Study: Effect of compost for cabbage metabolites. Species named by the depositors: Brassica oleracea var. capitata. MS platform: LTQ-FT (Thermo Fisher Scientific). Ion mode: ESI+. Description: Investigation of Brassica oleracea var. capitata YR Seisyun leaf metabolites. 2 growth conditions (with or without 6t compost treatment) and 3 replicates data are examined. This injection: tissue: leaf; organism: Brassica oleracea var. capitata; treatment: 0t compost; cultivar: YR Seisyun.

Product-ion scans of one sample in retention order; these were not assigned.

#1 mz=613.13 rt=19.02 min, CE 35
#m/z | abundance (%)
398.29 | 5
399.40 | 6
400.27 | 6
410.12 | 100
448.20 | 4
450.20 | 7
451.31 | 8
569.18 | 5

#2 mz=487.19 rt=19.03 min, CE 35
#m/z | abundance (%)
262.19 | 7
308.05 | 100

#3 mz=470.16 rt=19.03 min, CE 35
#m/z | abundance (%)
162.19 | 16
184.10 | 8
209.02 | 8
247.36 | 6
308.16 | 75
324.09 | 100
356.35 | 7
357.22 | 7
365.87 | 8
377.35 | 6
394.21 | 9
417.36 | 5
419.43 | 5
423.99 | 8
434.13 | 18
452.13 | 58
460.39 | 6

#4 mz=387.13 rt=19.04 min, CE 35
#m/z | abundance (%)
207.06 | 4
369.07 | 100
371.88 | 4

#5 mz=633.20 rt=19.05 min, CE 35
#m/z | abundance (%)
291.21 | 21
308.51 | 15
309.12 | 35
453.08 | 5
470.52 | 14
471.12 | 100

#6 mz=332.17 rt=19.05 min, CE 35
#m/z | abundance (%)
144.20 | 35
158.24 | 12
171.34 | 5
172.16 | 62
189.23 | 40
240.14 | 4
258.11 | 100
259.17 | 4
301.19 | 21
314.21 | 32
315.18 | 63

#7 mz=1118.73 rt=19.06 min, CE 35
#m/z | abundance (%)
500.08 | 8
504.95 | 8
638.36 | 21
741.00 | 19
951.06 | 18
1093.40 | 27
1099.70 | 100

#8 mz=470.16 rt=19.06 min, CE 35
#m/z | abundance (%)
162.09 | 23
209.25 | 7
231.29 | 4
262.26 | 4
287.07 | 4
308.22 | 40
324.01 | 100
330.21 | 4
350.25 | 7
353.37 | 5
370.22 | 10
374.03 | 5
388.59 | 8
411.20 | 6
421.55 | 9
424.06 | 6
426.00 | 6
433.64 | 8
434.35 | 5
452.02 | 29
452.97 | 15
457.83 | 5
460.89 | 9
461.94 | 6

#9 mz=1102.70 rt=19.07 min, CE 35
#m/z | abundance (%)
339.17 | 5
485.31 | 17
486.33 | 23
514.51 | 4
598.43 | 4
607.29 | 11
608.32 | 7
647.40 | 25
648.36 | 21
665.24 | 78
666.33 | 100
874.45 | 4
891.36 | 6
892.42 | 12
893.61 | 6
971.44 | 9
989.65 | 5
1043.92 | 12
1044.61 | 12
1074.55 | 7
1083.87 | 11
1084.64 | 40

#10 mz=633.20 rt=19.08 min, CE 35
#m/z | abundance (%)
291.03 | 20
308.38 | 7
309.03 | 38
452.96 | 5
470.99 | 100

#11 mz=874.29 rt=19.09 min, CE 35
#m/z | abundance (%)
309.26 | 8
330.33 | 11
475.53 | 7
538.35 | 6
566.78 | 6
597.34 | 8
632.76 | 6
648.39 | 21
665.82 | 16
702.05 | 4
707.38 | 11
716.93 | 6
719.50 | 5
724.25 | 11
729.95 | 5
731.42 | 9
786.49 | 5
788.45 | 7
792.34 | 11
800.44 | 100
801.80 | 8
810.48 | 6
812.54 | 7
821.88 | 25
852.00 | 46
857.39 | 6

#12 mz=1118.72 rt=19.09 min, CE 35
#m/z | abundance (%)
655.12 | 97
1010.45 | 100
1092.79 | 66
1101.12 | 58

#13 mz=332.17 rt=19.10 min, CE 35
#m/z | abundance (%)
144.18 | 34
158.06 | 11
172.17 | 59
189.22 | 42
258.14 | 100
259.17 | 5
301.18 | 19
314.20 | 25
315.16 | 58

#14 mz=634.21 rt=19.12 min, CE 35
#m/z | abundance (%)
290.90 | 9
292.17 | 13
308.35 | 6
309.07 | 15
310.12 | 23
470.90 | 25
472.10 | 100

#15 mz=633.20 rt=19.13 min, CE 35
#m/z | abundance (%)
291.13 | 18
308.40 | 7
309.01 | 41
453.10 | 5
471.10 | 100

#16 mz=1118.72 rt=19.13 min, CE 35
#m/z | abundance (%)
460.11 | 14
728.18 | 44
926.63 | 100
1086.94 | 37

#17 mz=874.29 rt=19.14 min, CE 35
#m/z | abundance (%)
312.06 | 5
342.95 | 5
374.29 | 9
393.04 | 19
415.38 | 6
442.91 | 12
474.07 | 8
476.90 | 25
524.43 | 10
631.70 | 22
687.96 | 9
694.74 | 25
696.25 | 8
717.70 | 25
732.74 | 13
740.75 | 21
743.95 | 54
748.32 | 12
758.56 | 10
767.37 | 28
776.31 | 9
777.84 | 35
780.20 | 13
799.28 | 10
800.50 | 100
809.63 | 31
817.90 | 40
855.52 | 10

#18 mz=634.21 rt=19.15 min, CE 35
#m/z | abundance (%)
292.13 | 10
308.85 | 29
309.61 | 9
310.22 | 20
438.12 | 5
453.02 | 5
453.93 | 5
471.11 | 41
472.04 | 100
514.22 | 4
515.25 | 4
540.35 | 5
548.60 | 6
553.38 | 6
555.21 | 4
558.89 | 6
612.14 | 10
616.13 | 4

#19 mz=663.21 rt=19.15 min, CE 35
#m/z | abundance (%)
321.07 | 25
339.00 | 100
500.46 | 7
501.09 | 70

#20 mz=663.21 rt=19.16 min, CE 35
#m/z | abundance (%)
321.11 | 34
339.02 | 100
500.94 | 74

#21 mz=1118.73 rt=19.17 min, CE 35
#m/z | abundance (%)
722.77 | 35
779.40 | 57
871.75 | 100
957.47 | 40
1043.53 | 63
1070.34 | 7

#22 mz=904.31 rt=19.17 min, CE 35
#m/z | abundance (%)
339.17 | 20
472.33 | 35
493.62 | 30
524.24 | 13
526.97 | 22
561.49 | 40
663.05 | 100
705.46 | 40
742.02 | 46
766.29 | 77
787.33 | 19
805.03 | 54
815.64 | 16
817.89 | 90
822.32 | 39
824.49 | 22
836.17 | 81
838.45 | 72
885.39 | 17

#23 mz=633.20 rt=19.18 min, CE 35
#m/z | abundance (%)
291.06 | 16
308.02 | 4
308.98 | 39
471.04 | 100
614.67 | 6

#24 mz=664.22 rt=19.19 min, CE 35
#m/z | abundance (%)
321.04 | 16
322.07 | 29
339.18 | 62
340.18 | 68
500.95 | 34
502.06 | 100
576.64 | 6

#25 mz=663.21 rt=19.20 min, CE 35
#m/z | abundance (%)
321.10 | 36
338.52 | 12
339.15 | 100
483.05 | 4
500.85 | 78

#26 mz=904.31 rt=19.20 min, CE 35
#m/z | abundance (%)
329.12 | 11
339.09 | 25
350.91 | 23
463.49 | 13
468.47 | 37
528.97 | 7
534.92 | 7
570.53 | 6
661.31 | 17
805.58 | 10
832.48 | 18
836.78 | 18
840.14 | 28
868.03 | 100
886.13 | 21

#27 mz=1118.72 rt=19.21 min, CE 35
#m/z | abundance (%)
701.01 | 30
749.21 | 10
806.39 | 64
904.23 | 16
1046.99 | 48
1063.21 | 100

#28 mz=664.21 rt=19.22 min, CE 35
#m/z | abundance (%)
321.08 | 12
322.01 | 14
339.01 | 54
340.12 | 71
439.95 | 4
483.50 | 5
500.83 | 28
502.02 | 100
557.70 | 5
566.27 | 8

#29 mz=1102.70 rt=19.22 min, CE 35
#m/z | abundance (%)
339.06 | 5
372.23 | 6
391.23 | 4
485.32 | 27
486.25 | 25
487.26 | 5
504.34 | 6
607.26 | 10
608.32 | 6
632.26 | 5
647.33 | 35
648.37 | 26
665.28 | 100
666.30 | 63
745.31 | 5
891.63 | 8
892.49 | 12
970.39 | 4
971.32 | 7
1043.48 | 11
1044.52 | 17
1074.47 | 4
1083.65 | 14
1084.58 | 33

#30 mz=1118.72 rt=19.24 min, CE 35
#m/z | abundance (%)
329.46 | 23
590.12 | 10
665.49 | 10
900.31 | 40
956.11 | 38
999.33 | 54
1082.19 | 19
1098.80 | 100
1100.23 | 38
1101.21 | 21

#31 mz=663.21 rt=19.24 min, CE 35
#m/z | abundance (%)
321.09 | 22
339.01 | 100
500.93 | 64

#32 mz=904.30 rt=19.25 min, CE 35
#m/z | abundance (%)
315.09 | 5
507.89 | 11
648.23 | 25
658.12 | 23
659.67 | 14
711.58 | 16
735.21 | 10
737.15 | 25
740.82 | 17
743.59 | 7
769.24 | 25
787.30 | 16
788.54 | 12
807.52 | 18
814.64 | 29
836.86 | 27
850.24 | 11
865.85 | 100
869.18 | 22
870.94 | 80
875.87 | 97
886.12 | 39

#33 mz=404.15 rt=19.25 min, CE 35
#m/z | abundance (%)
203.11 | 17
224.88 | 100
228.99 | 11
249.29 | 13
268.37 | 18
275.48 | 16
289.09 | 16
297.14 | 41
320.20 | 19
339.09 | 36
344.98 | 28
362.87 | 24
368.98 | 11
372.23 | 73
374.27 | 34
379.62 | 24
385.70 | 89
395.21 | 27

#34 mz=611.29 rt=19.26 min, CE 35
#m/z | abundance (%)
195.12 | 15
196.23 | 6
236.20 | 7
237.25 | 4
365.24 | 6
366.22 | 10
368.27 | 6
369.24 | 9
397.27 | 46
398.29 | 100
399.36 | 16
436.24 | 6
437.23 | 13
448.22 | 45
449.23 | 99
450.27 | 18
578.27 | 35
579.34 | 8
592.20 | 4
593.24 | 5

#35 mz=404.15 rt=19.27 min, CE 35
#m/z | abundance (%)
166.16 | 28
205.34 | 24
207.56 | 21
225.24 | 45
276.06 | 18
283.21 | 23
320.16 | 13
326.21 | 12
339.31 | 100
341.37 | 57
348.39 | 47
359.00 | 40
360.72 | 92
371.98 | 53
380.36 | 29
386.07 | 95
387.24 | 54

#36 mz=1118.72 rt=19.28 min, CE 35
#m/z | abundance (%)
892.69 | 100
1100.59 | 72

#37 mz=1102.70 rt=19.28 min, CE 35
#m/z | abundance (%)
339.20 | 6
485.28 | 30
486.24 | 24
505.31 | 5
536.47 | 6
607.32 | 11
608.46 | 7
647.37 | 25
648.41 | 23
665.27 | 100
666.36 | 78
891.54 | 7
892.45 | 14
893.36 | 5
971.55 | 4
1043.65 | 7
1044.51 | 20
1074.56 | 7
1083.72 | 17
1084.65 | 38

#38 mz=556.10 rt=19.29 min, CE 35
#m/z | abundance (%)
409.95 | 100

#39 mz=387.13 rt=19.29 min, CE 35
#m/z | abundance (%)
207.21 | 50
212.00 | 4
224.13 | 23
225.06 | 50
291.24 | 5
340.84 | 8
342.52 | 5
353.95 | 5
355.12 | 5
368.45 | 7
369.19 | 100
370.11 | 5
371.34 | 13
372.19 | 11
377.71 | 6

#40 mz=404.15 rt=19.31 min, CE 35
#m/z | abundance (%)
139.25 | 7
225.20 | 51
292.12 | 15
301.88 | 19
314.15 | 84
321.71 | 34
343.66 | 13
358.59 | 19
372.36 | 7
386.07 | 100
388.06 | 13
395.84 | 11

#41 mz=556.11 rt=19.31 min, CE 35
#m/z | abundance (%)
162.15 | 5
410.05 | 100

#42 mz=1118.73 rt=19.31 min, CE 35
#m/z | abundance (%)
940.42 | 100

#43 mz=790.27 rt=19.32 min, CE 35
#m/z | abundance (%)
284.10 | 8
327.19 | 7
439.24 | 16
481.83 | 100
489.66 | 11
520.43 | 37
528.55 | 11
534.44 | 21
540.23 | 21
545.05 | 21
578.75 | 13
609.39 | 41
628.61 | 30
655.56 | 8
660.71 | 80
668.97 | 32
673.77 | 14
706.48 | 31
724.48 | 44
749.89 | 92
752.56 | 10

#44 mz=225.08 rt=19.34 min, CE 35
#m/z | abundance (%)
207.06 | 100

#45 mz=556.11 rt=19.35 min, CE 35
#m/z | abundance (%)
162.12 | 4
410.09 | 100

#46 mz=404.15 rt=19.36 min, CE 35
#m/z | abundance (%)
195.32 | 43
225.22 | 37
228.12 | 46
331.26 | 22
341.33 | 14
348.36 | 34
354.40 | 60
372.28 | 35
385.99 | 100
388.18 | 20

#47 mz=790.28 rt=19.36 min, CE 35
#m/z | abundance (%)
263.04 | 22
271.38 | 17
325.10 | 5
353.25 | 22
370.83 | 6
388.33 | 15
474.97 | 10
506.00 | 7
510.40 | 30
560.22 | 10
597.51 | 6
604.38 | 31
628.33 | 72
650.77 | 45
652.00 | 20
673.21 | 4
674.34 | 16
677.04 | 34
691.42 | 35
692.59 | 8
708.18 | 6
718.07 | 53
753.21 | 8
757.96 | 12
771.38 | 13
773.17 | 100

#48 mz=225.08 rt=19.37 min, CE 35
#m/z | abundance (%)
207.10 | 100

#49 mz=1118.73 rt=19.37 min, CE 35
#m/z | abundance (%)
541.13 | 10
666.13 | 18
938.34 | 24
1056.22 | 100

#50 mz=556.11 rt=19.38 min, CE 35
#m/z | abundance (%)
162.10 | 5
410.03 | 100

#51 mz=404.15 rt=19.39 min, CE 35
#m/z | abundance (%)
130.18 | 17
178.40 | 19
186.14 | 13
195.29 | 59
200.03 | 23
207.23 | 100
225.16 | 50
341.40 | 25
342.00 | 22
354.26 | 34
358.98 | 47
368.31 | 26
371.58 | 55
376.34 | 39
386.22 | 93
388.24 | 9
